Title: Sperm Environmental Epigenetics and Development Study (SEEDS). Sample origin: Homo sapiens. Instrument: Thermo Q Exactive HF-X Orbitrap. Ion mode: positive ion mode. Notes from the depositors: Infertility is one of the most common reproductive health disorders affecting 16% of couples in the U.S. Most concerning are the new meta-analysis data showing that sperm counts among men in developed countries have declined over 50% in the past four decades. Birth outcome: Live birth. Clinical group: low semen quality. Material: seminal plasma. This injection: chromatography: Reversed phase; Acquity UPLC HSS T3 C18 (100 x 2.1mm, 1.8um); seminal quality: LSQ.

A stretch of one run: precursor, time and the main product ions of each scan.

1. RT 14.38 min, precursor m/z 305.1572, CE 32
strong (>30%): 202.8737 218.8687 220.8838 305.1590
medium (5-30%): 51.9404 67.9350 201.8650 203.8798 216.8889 219.8745 234.8993 242.9067 258.8426 276.8532 290.9619
weak (<5%): 84.9374 84.9598 114.9470 115.9642 217.8571 221.8852 230.8688 232.8830 244.8808

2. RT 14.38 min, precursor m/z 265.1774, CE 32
strong (>30%): 72.9373 84.9599 96.9378 146.9750 194.1285 202.9838 206.8687 208.8844 220.9485 220.9964 224.8776 227.9527 232.9985 234.9613 236.9546 241.8574 251.0085 265.1780
medium (5-30%): 56.9647 106.9596 120.8467 128.9647 206.9801 237.9117

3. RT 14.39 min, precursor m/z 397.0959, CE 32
strong (>30%): 91.0545 235.0645 253.0759 279.0557 297.0652
medium (5-30%): 55.9348 80.9480 105.0330 106.0371 159.1265 236.0640 299.0743 311.2047 357.8265 365.1175 397.0936

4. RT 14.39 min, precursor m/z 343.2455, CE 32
strong (>30%): 343.2467
medium (5-30%): 231.0043 284.2664
weak (<5%): 80.9479 149.0241 212.9998 240.2327 249.0140 283.2622 287.0699

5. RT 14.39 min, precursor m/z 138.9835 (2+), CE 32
strong (>30%): 83.6686 91.0461 110.7696 111.0438 168.2193

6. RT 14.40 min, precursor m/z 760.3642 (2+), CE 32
strong (>30%): 439.9155 598.8918 599.8945
medium (5-30%): 280.8087 291.8030 297.8139 303.8072 307.8011 309.8094 397.9023 405.8761 406.8799 435.9184 436.9213 440.9220 441.9103 453.9274 584.8969 585.9050 596.8940 597.8898 600.8917 601.8914 612.8818 613.8854 757.8621 920.8194 921.8444

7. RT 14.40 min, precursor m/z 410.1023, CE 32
strong (>30%): 105.0336 149.0235 221.9613 278.0237
medium (5-30%): 55.9348 80.9479 165.9709 195.9454 203.9614 211.9774 222.9712 232.0182 239.9714 247.9506 248.9491 249.0205 265.9629 266.9585 267.0322 296.0343 310.0505 322.0175 340.0251 378.0863 379.0818 410.0996
weak (<5%): 181.9659 264.0422

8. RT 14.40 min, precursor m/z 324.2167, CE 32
strong (>30%): 80.9480 149.0233 191.8753 202.8733 207.8704 208.8845 209.8835 218.8683 219.8707 220.8838 235.8620 249.9548 253.0780 278.9370 279.0588 290.9628 296.9531 297.0645 302.7892 308.9783 309.9411 314.9636
medium (5-30%): 62.0904

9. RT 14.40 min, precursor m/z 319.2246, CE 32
strong (>30%): 202.8737 218.8679 220.8837 319.2249
medium (5-30%): 51.9404 67.9352 84.9377 91.0546 102.9487 201.8666 203.8799 219.8754 220.9273 221.8852 230.8667 234.9016 242.9046 301.1426 304.9413
weak (<5%): 80.9483 118.9430 200.8590 216.8886 252.1426 301.2130

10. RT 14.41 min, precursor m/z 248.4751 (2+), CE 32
strong (>30%): 99.0808 170.9574 188.9688 202.8956 202.9847 220.9061 220.9909
medium (5-30%): 58.9606 72.9372 80.9476 84.9598 90.9870 139.0734 152.9486 156.8898 159.0651 174.9012 184.8849 185.9977 188.0243 189.0197 203.0235 206.9802 216.0144 217.0121 227.4509 234.9209 235.0107

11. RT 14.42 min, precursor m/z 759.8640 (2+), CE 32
strong (>30%): 439.9153 598.8926 599.8941
medium (5-30%): 279.8087 291.8074 302.7967 377.8784 397.9049 405.8733 435.9188 437.9193 440.9175 453.9283 538.8761 584.9062 596.8975 597.9047 600.8853 612.8862 757.8586 759.8605 761.8445 920.8358
weak (<5%): 307.8021 331.8021 423.8864 743.8790 921.8208

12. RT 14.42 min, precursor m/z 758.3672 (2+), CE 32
strong (>30%): 439.9141 596.8953 598.8909
medium (5-30%): 291.8071 302.7945 307.8013 331.8020 374.7313 397.9052 405.8664 435.9229 437.9203 453.9314 538.8749 584.9023 594.8972 597.8901 599.8954 600.8887 612.9019 613.9123 743.8798 753.8793 755.8650 771.8658 916.8434 917.8455 918.8438

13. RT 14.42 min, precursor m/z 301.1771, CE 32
strong (>30%): 69.4236 75.2801 160.4660

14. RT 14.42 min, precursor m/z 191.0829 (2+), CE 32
strong (>30%): 126.9263 144.9367 145.9665 191.0844
medium (5-30%): 83.9291 94.8994 95.0851 104.9485 106.9431 107.0856 109.1012 115.9657 121.1012 124.9100 127.9560 130.9616 132.9575 135.1175 144.9600 149.1325 158.9526 159.0458 159.9828 163.0269 163.9776 173.0503 177.9922
weak (<5%): 130.9806

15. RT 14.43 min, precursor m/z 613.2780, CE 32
strong (>30%): 80.9480 335.1256

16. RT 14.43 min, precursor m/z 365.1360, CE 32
strong (>30%): 218.8675 336.9326 365.1343
medium (5-30%): 74.0942 189.0404 202.8732 220.8836 302.7657 318.9222 337.9355

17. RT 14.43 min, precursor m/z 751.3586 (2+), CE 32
strong (>30%): 439.9180 596.8987 598.8929 599.8890
medium (5-30%): 144.4528 227.6924 292.8146 302.7904 437.9186 453.9249 588.0578

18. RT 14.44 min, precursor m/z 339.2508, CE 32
strong (>30%): 339.2551
weak (<5%): 59.9064 67.9349 202.8738 203.8792 218.8716 220.8840 304.9454 305.9484 310.9323 322.9501 324.9492 328.9440

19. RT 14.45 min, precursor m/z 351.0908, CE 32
strong (>30%): 322.9550 351.0923
medium (5-30%): 201.8661 202.8732 218.8684 220.8847 242.9070 258.8650 274.9816 304.9432 319.1411
weak (<5%): 67.9359 80.9478 84.9379 99.0272 102.9492 121.0998 184.8651 219.8769 230.8687 272.9815 340.9593

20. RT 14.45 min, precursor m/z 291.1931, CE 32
strong (>30%): 218.8676 219.8728 220.8835 249.1860
medium (5-30%): 72.9372 84.9380 84.9595 176.0818 201.8654 202.8738 208.8823 259.1143 261.8456 262.8226 263.8317 276.9424

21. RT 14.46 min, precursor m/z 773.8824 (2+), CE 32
strong (>30%): 439.9181 598.8903 757.8694
medium (5-30%): 291.8059 302.7971 303.8109 307.8025 308.8063 397.9062 405.8766 437.9197 440.9123 453.9253 584.9103 596.8984 599.8893 600.8781 612.8950 613.9023 626.8917 743.8762 758.8618 771.8722 902.8392 916.8479 917.8270 918.8493 1075.8127

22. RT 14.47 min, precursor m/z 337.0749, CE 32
strong (>30%): 218.8672 337.0756
medium (5-30%): 67.9351 80.9478 190.8725 201.8670 202.8730 208.8843 216.8888 219.8761 220.8835 230.8686 232.8827 242.9048 248.8790 258.8623 290.9618 308.9061 308.9727 322.9230
weak (<5%): 116.1145 139.0753 178.8896 203.8819 206.8700 234.9020 281.2862 305.2110

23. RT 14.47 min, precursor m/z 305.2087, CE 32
strong (>30%): 202.8737 218.8688 219.8756 220.8839
medium (5-30%): 51.9404 67.9349 84.9382 84.9600 102.9490 201.8656 203.8798 216.8904 217.8588 221.8820 230.8680 234.9003 242.9068 257.0832 258.8451 259.0985 275.9449 276.8548 277.1069 287.1989 290.9638
weak (<5%): 204.8837 251.2306

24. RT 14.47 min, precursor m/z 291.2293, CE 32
strong (>30%): 218.8678 220.8845 249.1863
medium (5-30%): 51.9402 66.9868 72.9372 84.9383 84.9600 95.0857 99.9359 176.0792 190.8719 202.8759 203.8831 208.8844 219.8726 259.1143 262.8238 276.9443 277.8333

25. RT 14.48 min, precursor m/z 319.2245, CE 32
strong (>30%): 202.8733 218.8683 220.8838 319.2251
medium (5-30%): 51.9405 67.9350 80.9477 84.9378 84.9597 91.0542 102.9480 201.8657 203.8792 216.8911 217.8588 219.8728 221.8864 230.8705 234.8995 304.9414 305.9447
weak (<5%): 130.9821 161.0121 242.9052

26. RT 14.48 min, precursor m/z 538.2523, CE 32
strong (>30%): 502.2304 538.2517
medium (5-30%): 80.9481 520.2355

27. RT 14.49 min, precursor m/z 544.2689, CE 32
strong (>30%): 544.2681
weak (<5%): 60.4710 100.9434

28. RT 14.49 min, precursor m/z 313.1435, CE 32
strong (>30%): 91.0544 149.0236 299.0619
medium (5-30%): 80.9484 281.0496 283.0298 296.9538
weak (<5%): 57.0700 95.0857 202.8740 220.8848 277.0974 278.9434 297.0464

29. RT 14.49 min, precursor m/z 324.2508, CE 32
strong (>30%): 80.9478 202.8736 218.8682 220.8841 296.9523 308.9732 324.2544
medium (5-30%): 84.9381 139.0350 156.0120 191.8742 209.8826 219.8698 278.9451 290.9648 309.9366 314.9648

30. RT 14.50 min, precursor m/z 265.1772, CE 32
strong (>30%): 72.9372 84.9596 96.9375 146.9744 202.9851 206.8667 220.9964 227.9504 232.9974 234.9597 236.9543 251.0070 265.1759
medium (5-30%): 55.9345 57.0702 80.9487 90.9474 95.0864 176.9017 202.8705 208.8857 218.9216 220.9488 224.8771 232.9431 237.9117

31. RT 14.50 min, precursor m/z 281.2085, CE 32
strong (>30%): 57.0703 67.0545 69.0700 80.9482 81.0700 82.9442 83.0853 84.9596 95.0864 97.1010 109.1016 111.1171 156.8901 165.0914 180.8880 197.8893 208.8804 226.8912 238.8949 263.2381

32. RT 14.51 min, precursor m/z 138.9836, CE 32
strong (>30%): 52.9867 54.0137 60.0062 61.0228 61.9517 63.0063 79.0356 101.9656 103.0063 106.9543 111.1173

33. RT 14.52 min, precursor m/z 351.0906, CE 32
strong (>30%): 304.9425 322.9570 351.0905
medium (5-30%): 202.8737 203.8804 218.8684 219.1745 220.8838 274.9785 336.9351 340.9615
weak (<5%): 51.9404 80.9472 84.9377 184.8645 200.8587 201.8688 213.8745 216.8889 219.8752 230.8693 234.8992 258.8652 272.9850

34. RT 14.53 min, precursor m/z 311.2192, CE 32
strong (>30%): 311.2188
weak (<5%): 69.0697 80.9481 81.0706 84.9600 91.0577 208.8802 225.0444 281.2988 293.3031 296.9168

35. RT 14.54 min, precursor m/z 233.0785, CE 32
strong (>30%): 173.0486 201.0448
medium (5-30%): 56.9650 84.9599 99.0809 100.9912 155.0380 183.0340 189.0140 191.0590 205.0096 219.0267 219.0603
weak (<5%): 115.0064 127.0071 171.0067 175.0014 187.0028

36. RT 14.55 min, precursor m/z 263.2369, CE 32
strong (>30%): 81.0700 95.0854 109.1011 133.1018 245.2270
medium (5-30%): 57.0703 67.0547 69.0699 71.0861 83.0858 84.9599 93.0701 105.0703 107.0859 119.0857 121.1013 123.1173 135.1165 137.1329 147.1164 149.1335 161.1326 163.1491 174.9018 175.1486 208.8849 216.9231 248.9041

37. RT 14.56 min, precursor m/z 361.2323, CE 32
strong (>30%): 361.2338
medium (5-30%): 129.0180 185.0800
weak (<5%): 76.0688 91.0545 177.9614 235.9307 347.1507

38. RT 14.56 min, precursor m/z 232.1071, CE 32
strong (>30%): 217.0838 232.1073
medium (5-30%): 143.0704
weak (<5%): 84.9595 99.0438 100.1123 173.0487 174.1268 201.0450 217.1321

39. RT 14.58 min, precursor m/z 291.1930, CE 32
strong (>30%): 208.8832 218.8677 219.8736 220.8840 249.1857
medium (5-30%): 51.9401 67.9352 84.9595 176.0801 198.8680 201.8653 202.8729 213.0122 234.1114 259.1132 263.8314 276.9429

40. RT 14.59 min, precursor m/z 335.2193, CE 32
strong (>30%): 335.2176
medium (5-30%): 91.0543 216.8741 299.1982 303.1447 303.2243

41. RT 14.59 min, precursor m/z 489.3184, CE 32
strong (>30%): 471.3103 489.3210
medium (5-30%): 76.8853 80.9482 93.0353 149.0990 248.9945 391.4813 427.3197

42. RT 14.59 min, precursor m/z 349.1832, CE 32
strong (>30%): 216.8717 272.9771 302.9431 320.9507
medium (5-30%): 57.0690 84.9578 123.1138

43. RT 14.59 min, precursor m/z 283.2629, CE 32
strong (>30%): 283.2654
medium (5-30%): 57.0701 69.0703 71.0857 80.9478 81.0700 83.0851 84.9597 95.0864 97.1012 109.1009 121.1014 181.1217 251.1768 255.8847 269.8931
weak (<5%): 67.0545

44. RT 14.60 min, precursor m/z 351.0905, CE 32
strong (>30%): 218.8680 304.9421 322.9540 351.0899
medium (5-30%): 201.8634 202.8735 216.8905 220.8832 274.9795 319.2230 336.9324 340.9608
weak (<5%): 80.9483 84.9376 100.9430 184.8620 203.8779 219.8711 258.8628 286.9275

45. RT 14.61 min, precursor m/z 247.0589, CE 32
strong (>30%): 171.0061 189.0165 201.0151 203.0332 219.0268 233.0423
medium (5-30%): 84.9595 135.1145 152.9940 158.9286 184.9135 185.0215 204.9364 205.0078 215.0312 215.0876 218.9097 219.0823 219.0916 232.9247

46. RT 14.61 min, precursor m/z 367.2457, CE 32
strong (>30%): 367.2408
medium (5-30%): 80.9480 82.9443 84.9601 121.9807 159.0162 354.1271

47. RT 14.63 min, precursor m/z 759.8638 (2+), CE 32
strong (>30%): 439.9159 598.8911
medium (5-30%): 291.8049 303.8044 397.9031 405.8765 435.9227 437.9184 440.9112 453.9297 538.8739 584.9056 596.8985 597.8979 599.8896 600.8907 612.8920 757.8644 920.8430
weak (<5%): 279.8066 307.8036 331.8017 377.8779 423.8871 536.8528 594.8931 743.8740 755.8679

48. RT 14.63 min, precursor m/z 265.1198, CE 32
strong (>30%): 265.1194
medium (5-30%): 57.0698 72.9379 81.0700 84.9599 95.0865 96.9378 121.1011 146.9750 190.8759 202.9854 206.8698 208.8833 209.1180 218.8674 220.9967 227.9521 232.9933 234.9586 250.8998 251.0090
weak (<5%): 220.9463

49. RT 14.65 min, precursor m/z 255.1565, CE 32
strong (>30%): 84.9598 194.9997 208.9774 213.0105 222.9945 241.0049
medium (5-30%): 80.9477 102.9708 139.0734 146.9791 164.9886 166.9468 168.9262 176.9894 183.0000 183.9138 186.9364 190.9675 196.9564 203.9374 211.0269 225.0438 226.9407 226.9828 227.0308 231.0206 240.9384
weak (<5%): 109.1018

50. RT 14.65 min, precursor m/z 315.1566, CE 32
strong (>30%): 80.9483 187.1123 203.0480 259.1096 301.0587
medium (5-30%): 82.9449 84.9591 217.9025 300.9873 301.1284

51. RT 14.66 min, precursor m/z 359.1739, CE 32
strong (>30%): 257.1425 275.1525
medium (5-30%): 84.9598 112.9906 239.1320 313.1689 327.0886
weak (<5%): 131.0023 271.1584
